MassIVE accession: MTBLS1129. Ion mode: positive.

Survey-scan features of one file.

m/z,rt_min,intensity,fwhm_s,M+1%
229.142,4.92,2.4e3,3,-
873.666,4.92,2.1e3,3,-
219.896,4.92,4.7e3,28,-
217.161,4.93,2.3e3,6,-
249.918,4.93,2.3e3,57,-
279.096,4.94,7.3e3,3,-
318.297,4.94,4.2e3,3,-
245.917,4.94,2.2e3,3,-
171.992,4.95,4.5e3,110,-
173.929,4.95,2.6e3,148,-
147.035,4.95,2.4e3,43,-
126.989,4.97,4.6e3,152,-
344.221,4.97,4.4e3,3,-
761.585,4.97,2.4e3,8,-
614.182,4.98,6.4e3,3,35
357.082,4.98,3.3e3,3,-
684.163,4.98,2.0e3,3,-
348.077,4.98,2.0e3,3,-
215.092,4.98,4.2e3,57,-
700.130,4.98,2.9e3,4,-
149.022,4.99,2.6e3,2,-
245.077,4.99,4.5e3,3,-
358.227,4.99,4.0e3,3,-
308.207,4.99,2.0e3,3,-
385.307,5.00,9.0e3,3,-
288.291,5.00,8.7e3,3,-
299.893,5.00,2.1e3,29,-
198.940,5.01,1.1e4,106,-
188.919,5.01,1.0e4,1,-
231.907,5.01,6.8e3,64,-
101.950,5.01,6.6e3,13,-
280.098,5.01,6.4e3,1,-
272.933,5.02,9.6e3,50,-
168.023,5.02,3.2e3,71,-
167.548,5.02,3.0e3,74,-
216.083,5.02,1.9e3,7,-
759.574,5.02,1.9e3,4,-
169.045,5.02,4.9e3,54,-
176.554,5.02,3.1e3,141,-
216.086,5.02,1.8e3,4,-
257.979,5.03,4.4e3,9,-
272.257,5.05,8.2e3,3,-
254.246,5.05,5.6e3,3,-
245.914,5.05,2.4e3,15,-
260.238,5.06,3.5e3,3,-
247.891,5.06,2.7e3,3,-
274.965,5.06,2.4e3,9,-
56.966,5.06,2.3e3,120,-
298.039,5.06,2.0e3,8,-
158.960,5.07,1.0e4,110,-
82.014,5.07,3.8e3,72,-
790.555,5.07,2.0e3,15,58
217.104,5.08,2.1e3,3,-
759.568,5.08,1.9e3,6,-
247.894,5.09,2.7e3,2,-
249.915,5.09,2.1e3,3,-
204.889,5.09,2.0e3,20,-
202.013,5.10,2.7e3,111,-
331.844,5.10,2.0e3,41,-
147.035,5.11,2.4e3,11,-
302.269,5.11,1.9e3,2,-
215.158,5.11,1.5e4,3,-
491.230,5.11,9.1e3,2,26
443.232,5.11,7.1e3,3,32
318.107,5.11,6.3e3,3,-
537.205,5.11,3.2e3,2,-
535.206,5.11,3.0e3,2,-
320.103,5.11,2.9e3,3,-
237.002,5.11,2.8e3,2,-
318.875,5.11,2.3e3,110,-
217.107,5.11,2.2e3,3,-
329.226,5.12,2.1e3,3,-
329.232,5.13,2.2e3,3,-
125.039,5.13,1.9e3,4,-
782.562,5.14,2.2e3,6,-
219.897,5.14,5.2e3,75,-
217.101,5.15,2.2e3,3,-
254.246,5.16,6.4e3,3,-
348.988,5.16,5.0e3,3,-
247.894,5.16,2.8e3,8,-
350.986,5.17,4.8e3,4,-
348.214,5.17,4.7e3,3,-
329.003,5.17,3.5e3,4,-
251.000,5.17,2.7e3,2,-
96.961,5.17,2.5e3,177,-
208.943,5.17,5.3e3,188,-
327.008,5.18,2.9e3,4,-
214.252,5.18,1.0e4,3,18
229.139,5.18,2.5e3,15,-
399.769,5.18,2.0e3,26,-
229.942,5.18,1.9e3,4,-
298.043,5.18,1.9e3,14,-
257.979,5.19,4.2e3,9,-
216.086,5.19,2.0e3,3,-
327.178,5.19,5.1e3,3,-
282.903,5.19,4.3e3,26,-
419.239,5.19,2.9e3,3,-
185.114,5.20,4.0e3,26,-
217.104,5.20,2.4e3,3,-
236.999,5.20,2.7e3,7,-
603.534,5.20,2.1e3,25,-
462.342,5.22,8.5e3,3,24
256.299,5.22,5.5e3,3,-
288.291,5.22,2.8e3,2,-
229.945,5.22,1.9e3,2,-
288.920,5.23,1.9e3,4,-
790.562,5.23,1.9e3,3,-
266.935,5.23,1.9e3,2,-
228.270,5.24,4.6e3,3,-
147.034,5.24,2.4e3,14,-
229.139,5.24,2.4e3,2,-
129.979,5.24,3.2e3,148,-
344.280,5.25,7.5e3,3,-
134.117,5.25,7.4e3,186,-
218.908,5.25,1.9e3,9,-
239.969,5.26,1.1e4,3,-
297.875,5.26,2.6e3,97,-
323.220,5.27,1.9e3,2,-
238.216,5.28,5.7e3,3,-
216.950,5.28,3.0e3,60,-
703.574,5.28,1.9e3,24,-
176.971,5.29,3.5e3,108,-
218.911,5.29,2.1e3,4,-
229.142,5.29,2.8e3,3,-
260.238,5.29,2.4e3,4,-
462.343,5.30,3.3e3,3,-
240.965,5.30,2.2e3,6,-
245.917,5.30,2.1e3,4,-
274.965,5.30,2.0e3,12,-
169.976,5.30,3.2e3,107,-
249.918,5.30,2.4e3,17,-
839.864,5.30,2.1e3,3,-
839.662,5.31,2.9e3,3,-
839.461,5.31,2.8e3,3,-
839.262,5.31,2.7e3,3,-
217.107,5.31,2.3e3,3,-
223.987,5.31,2.0e3,32,-
289.926,5.32,2.5e3,112,-
174.127,5.33,7.4e3,3,13
137.987,5.33,2.9e3,203,-
257.979,5.33,3.8e3,3,-
209.191,5.34,4.9e3,5,20
82.017,5.34,3.6e3,3,-
298.273,5.34,3.0e3,3,-
311.154,5.34,2.2e3,6,-
191.178,5.34,1.9e3,4,-
213.139,5.35,2.3e3,3,-
324.237,5.36,4.5e3,3,-
168.028,5.36,3.5e3,2,-
242.282,5.37,2.8e3,10,-
239.966,5.38,1.1e4,41,-
218.151,5.38,4.2e3,101,-
245.917,5.38,2.2e3,3,-
204.889,5.38,2.0e3,51,-
331.843,5.39,2.1e3,58,-
146.979,5.40,2.3e3,3,-
603.531,5.40,2.2e3,3,-
236.999,5.40,2.8e3,12,-
216.083,5.40,2.0e3,8,-
260.925,5.41,3.8e3,105,-
415.211,5.42,6.1e3,3,25
453.167,5.42,6.0e3,3,26
225.911,5.42,3.5e3,58,-
605.551,5.42,3.3e3,49,-
514.317,5.42,4.9e3,3,-
233.077,5.42,2.4e3,96,-
125.087,5.42,2.0e3,5,-
245.914,5.44,2.2e3,3,-
362.173,5.45,5.8e3,3,-
538.207,5.45,2.2e3,3,-
325.138,5.45,9.5e3,3,19
159.076,5.45,8.8e3,3,-
307.129,5.45,8.3e3,3,-
482.321,5.45,5.6e3,2,-
521.216,5.45,5.1e3,3,29
443.274,5.46,2.7e3,3,-
217.104,5.46,2.8e3,3,-
229.139,5.47,2.9e3,8,-
240.965,5.48,2.2e3,5,-
249.915,5.48,2.2e3,5,-
399.768,5.49,1.9e3,10,-
370.355,5.49,5.1e3,20,-
337.234,5.49,4.1e3,5,-
293.209,5.50,1.0e4,5,17
468.310,5.50,3.3e3,3,-
395.326,5.50,6.4e3,3,-
226.145,5.50,3.7e3,3,-
435.318,5.50,2.6e3,4,-
125.083,5.50,2.0e3,10,-
457.231,5.52,6.3e3,3,-
311.146,5.52,3.2e3,3,-
266.935,5.52,2.3e3,8,-
126.102,5.52,2.0e3,94,-
539.209,5.52,1.4e4,3,25
247.891,5.52,3.0e3,14,-
257.975,5.53,4.0e3,10,-
112.006,5.53,2.1e3,106,-
111.011,5.53,2.0e3,3,-
236.999,5.54,3.0e3,10,-
531.268,5.54,3.3e3,3,35
239.966,5.55,1.1e4,14,-
257.979,5.55,3.8e3,7,-
256.168,5.55,2.3e3,3,-
154.004,5.55,2.3e3,137,-
272.200,5.55,4.2e3,3,-
258.281,5.56,5.0e3,3,18
215.092,5.56,4.7e3,197,-
242.282,5.56,1.9e3,7,-
318.299,5.57,9.6e3,3,21
258.278,5.57,4.9e3,3,19
274.965,5.57,2.2e3,33,-
245.917,5.57,2.1e3,3,-
272.933,5.59,9.0e3,28,-
82.014,5.59,3.8e3,66,-
478.326,5.59,2.2e3,10,-
282.903,5.59,4.2e3,13,-
149.081,5.59,2.5e3,36,-
459.380,5.59,2.2e3,3,-
229.942,5.59,2.0e3,15,-
216.086,5.60,1.9e3,2,-
278.027,5.61,2.0e3,48,-
455.383,5.61,1.4e4,3,24
382.316,5.62,7.5e3,3,20
175.132,5.62,6.3e3,3,-
375.212,5.62,3.4e3,3,-
103.075,5.62,2.3e3,3,-
156.040,5.62,5.2e3,178,-
104.106,5.63,7.3e3,3,-
253.633,5.63,7.1e3,3,26
149.060,5.63,6.1e3,3,-
490.288,5.63,3.7e3,3,23
552.261,5.63,2.6e3,3,-
353.079,5.63,3.5e3,3,-
240.965,5.63,2.2e3,14,-
245.914,5.63,2.2e3,8,-
321.133,5.64,1.1e4,3,18
261.110,5.64,2.9e3,36,-
247.891,5.64,2.9e3,16,-
603.531,5.64,2.6e3,17,-
263.198,5.64,3.4e3,3,-
346.310,5.64,2.7e3,3,-
437.190,5.65,3.7e3,8,-
399.768,5.65,2.2e3,22,-
266.935,5.66,2.1e3,2,-
396.309,5.67,3.5e3,3,28
761.588,5.68,2.6e3,33,-
384.295,5.68,3.4e3,3,-
389.246,5.68,2.8e3,3,-
518.320,5.68,2.7e3,3,-
278.027,5.68,1.9e3,25,-
494.322,5.69,1.0e4,3,23
389.251,5.69,2.7e3,3,-
446.312,5.69,2.7e3,3,-
149.081,5.70,2.5e3,3,-
239.966,5.70,1.0e4,24,18
350.254,5.70,6.4e3,5,24
257.975,5.70,3.7e3,4,-
256.954,5.71,3.6e3,232,-
217.101,5.71,3.0e3,2,-
125.086,5.71,2.3e3,14,-
786.591,5.71,2.4e3,2,-
437.195,5.72,3.3e3,6,31
316.320,5.72,2.0e3,3,-
216.950,5.73,2.7e3,38,-
299.892,5.73,2.0e3,33,-
288.920,5.73,2.0e3,10,-
266.935,5.73,1.9e3,3,-
290.143,5.74,6.3e3,3,-
441.204,5.74,2.2e3,3,-
149.059,5.75,5.9e3,3,-
252.269,5.75,4.2e3,3,-
264.268,5.75,3.4e3,3,-
217.104,5.75,2.9e3,2,-
273.169,5.75,2.6e3,3,-
625.247,5.75,2.4e3,3,-
284.292,5.75,1.5e4,3,19
322.272,5.75,6.0e3,3,21
266.284,5.75,5.8e3,2,-
384.240,5.75,1.9e3,3,-
337.275,5.76,2.5e3,4,32
358.171,5.76,2.6e3,3,-
603.539,5.76,2.3e3,3,-
363.147,5.77,2.0e3,3,-
358.166,5.77,2.5e3,3,-
245.615,5.78,2.2e3,3,-
490.223,5.78,2.1e3,3,-
447.181,5.78,2.0e3,2,-
474.254,5.79,2.1e3,3,-
325.197,5.79,2.9e3,3,-
516.307,5.80,1.2e4,3,24
578.275,5.80,6.8e3,3,27
337.271,5.80,3.3e3,3,-
416.344,5.80,2.9e3,4,-
595.264,5.80,2.1e3,3,-
258.650,5.80,1.9e3,4,-
308.615,5.81,3.6e3,3,36
374.323,5.81,2.6e3,3,-
275.644,5.81,2.0e3,3,-
478.291,5.81,5.6e3,6,29
125.087,5.81,2.5e3,4,-
240.267,5.81,2.4e3,3,-
288.920,5.82,2.1e3,4,-
242.282,5.82,6.6e3,4,-
502.292,5.83,9.9e3,7,27
361.271,5.83,3.7e3,7,28
229.142,5.83,2.8e3,3,-
482.324,5.83,2.5e3,3,-
258.278,5.85,1.0e4,3,16
277.236,5.85,8.4e3,3,15
315.192,5.85,2.6e3,3,-
125.084,5.85,2.6e3,5,-
169.046,5.86,4.4e3,50,-
437.190,5.86,3.3e3,8,-
359.236,5.86,2.6e3,3,-
283.244,5.86,1.9e3,3,-
304.300,5.86,1.1e4,3,23
325.198,5.86,4.3e3,3,-
229.942,5.86,1.9e3,5,-
527.131,5.87,1.1e4,3,24
217.101,5.87,3.1e3,1,-
223.990,5.87,1.9e3,4,-
249.918,5.87,2.2e3,4,-
257.975,5.88,3.4e3,12,-
256.299,5.89,5.3e3,3,17
478.291,5.89,3.6e3,3,26
355.208,5.89,2.7e3,3,-
236.999,5.90,2.9e3,17,-
245.917,5.90,2.2e3,4,-
502.292,5.91,9.8e3,3,24
302.305,5.91,6.7e3,3,22
200.199,5.91,1.9e3,6,-
279.647,5.91,5.5e3,3,-
542.321,5.91,2.4e3,3,-
284.295,5.91,2.1e3,4,-
398.766,5.91,1.9e3,3,-
544.337,5.92,7.5e3,3,27
291.646,5.92,2.2e3,3,45
223.987,5.92,2.0e3,7,-
238.943,5.92,2.0e3,58,-
291.196,5.93,4.3e3,3,-
245.914,5.93,2.3e3,21,-
282.903,5.93,4.1e3,12,-
260.925,5.95,2.5e3,7,-
217.101,5.96,3.2e3,4,-
442.352,5.96,3.0e3,3,31
703.574,5.96,5.7e3,20,-
399.766,5.96,2.2e3,7,-
260.638,5.97,4.2e3,3,-
330.126,5.97,2.0e3,3,35
526.291,5.97,1.1e4,3,27
603.289,5.97,4.5e3,4,-
169.979,5.97,2.3e3,2,-
359.236,5.97,2.2e3,7,-
249.918,5.97,2.1e3,7,-
659.245,5.98,2.8e3,4,31
603.537,5.98,2.4e3,16,-
643.284,5.98,2.3e3,3,35
125.087,5.98,2.8e3,7,-
303.646,5.99,4.5e3,3,31
301.075,5.99,3.6e3,61,-
313.234,5.99,3.0e3,10,-
460.278,5.99,1.9e3,1,-
516.239,6.00,3.3e3,3,-
167.548,6.00,3.2e3,78,-
473.195,6.00,3.1e3,3,-
524.271,6.00,2.8e3,3,-
258.623,6.00,2.8e3,3,-
500.273,6.00,2.7e3,3,-
497.199,6.00,2.4e3,3,-
540.242,6.00,2.4e3,3,-
413.268,6.00,1.9e3,16,-
88.953,6.01,1.2e4,1,-
316.055,6.01,9.1e3,1,-
231.908,6.01,6.7e3,6,-
151.035,6.01,6.0e3,101,-
319.194,6.01,3.3e3,1,-
77.039,6.01,3.0e3,2,-
361.870,6.01,2.3e3,2,-
604.291,6.02,1.2e4,3,33
321.622,6.02,6.8e3,3,11
520.575,6.02,6.2e3,2,-
566.322,6.02,5.3e3,3,-
313.635,6.02,2.7e3,3,48
330.122,6.02,2.4e3,3,-
588.316,6.02,2.1e3,3,47
291.646,6.03,1.1e4,3,38
431.312,6.03,3.9e3,3,32
628.291,6.03,2.5e3,3,-
333.623,6.03,1.9e3,3,-
238.943,6.03,1.9e3,6,-
603.532,6.03,1.9e3,3,-
327.076,6.04,4.2e3,4,-
229.139,6.04,3.0e3,19,-
399.773,6.04,2.2e3,3,-
260.922,6.05,2.4e3,2,-
272.933,6.05,8.2e3,17,-
257.979,6.07,3.4e3,9,-
605.550,6.07,4.1e3,39,35
289.153,6.07,3.8e3,3,-
169.976,6.07,2.6e3,8,-
